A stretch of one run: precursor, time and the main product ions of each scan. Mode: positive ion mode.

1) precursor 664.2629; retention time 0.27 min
>30%:
256.716	254.720	198.780	196.785	258.715
10-30%:
244.773	430.523	488.458	80.912	282.730	138.848	432.520	200.783	434.512	302.707
<10%:
304.704	476.518	280.735	490.452	340.665	140.852	478.511

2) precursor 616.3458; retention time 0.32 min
>30%:
256.715	198.779	254.717	196.783
10-30%:
258.711	206.808	304.699	96.879	186.833	280.735	208.806	476.520	80.912
<10%:
82.910	164.859	302.703	306.689	614.091	432.521	80.930	322.670	140.844

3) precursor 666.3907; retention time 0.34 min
>30%:
256.768	302.767	304.762	258.764	198.822	254.770	196.825	360.716
10-30%:
372.659	138.877	316.708	200.817	314.715	338.738	280.789	164.896	362.711	244.819	282.788	312.715	80.928	374.658

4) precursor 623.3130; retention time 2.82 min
>30%:
244.127	331.158	245.128
10-30%:
227.105	155.083	127.990	157.094	227.125	130.074	127.083	226.122	369.135	158.096	186.096	147.081	255.104	182.131	564.298	349.186	607.813	91.109	153.104

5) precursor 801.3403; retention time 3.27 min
>30%:
391.201	278.113	250.118
10-30%:
392.194	250.123	411.147	323.167	801.339	266.117	582.552	249.157	274.329	107.956	791.152	86.091	226.120	279.167	507.222	616.839	524.233	374.177	248.087

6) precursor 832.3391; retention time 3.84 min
>30%:
229.155
10-30%:
230.160	632.340	117.071	226.115	409.168	765.059	392.233	205.087	565.205	386.733	322.131	465.951	693.798	798.331	534.692	698.249	718.770	337.163	274.088	106.050	381.198

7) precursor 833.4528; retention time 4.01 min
>30%:
116.070
10-30%:
226.115	729.391	615.332	535.289	632.340	591.328	649.358	126.050	116.091	115.089	264.185	594.353	435.254	489.244	561.803	614.329	227.101	454.252	341.180	481.283	142.967

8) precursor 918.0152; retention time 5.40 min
>30%:
217.138	517.228	599.267	201.132	683.102	782.811	857.017	168.039	862.618	245.133	838.956	563.368	313.154	700.928	686.613	513.010	633.995	857.168	223.111	735.188	223.043	589.835

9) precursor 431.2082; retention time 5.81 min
>30%:
133.064
10-30%:
134.066	123.117	260.088	274.141	274.830	149.058	242.946	105.071	107.084	178.891	208.862	151.072	243.095
<10%:
65.989	244.269	108.086	103.051	202.113	397.059	127.882	142.945

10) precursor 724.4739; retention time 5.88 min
>30%:
437.195
10-30%:
438.197	135.004
<10%:
697.407	95.084	625.058	339.917	342.149	262.327	572.650	567.036	187.123	84.043	437.030	628.237	332.863	116.085	233.160	549.000	310.277	362.255	134.951

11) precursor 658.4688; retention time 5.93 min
>30%:
244.264	245.265
10-30%:
129.106	640.640	421.982	111.012
<10%:
245.293	438.224	129.063	246.267	324.022	350.759	538.889	185.091	246.272	333.236	586.181	385.925	454.968	299.221	518.979	523.964

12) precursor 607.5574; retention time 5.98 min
>30%:
304.283
10-30%:
305.287	306.287
<10%:
184.070	239.092	380.837	206.107	391.954	292.848	227.134	303.794	84.045	370.293	274.935	257.287	183.160	228.025	572.059	242.243	327.085	464.948	342.870

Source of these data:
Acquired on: maXis
Study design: Sputum samples were collected from a single non-cystic fibrosis patient at several time points. The design is a longitudinal series with three injections per time point, plus blanks.
Sample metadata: method: maXis; run type: blank
Title: Rapid Response non-CF1
Tags: sputum
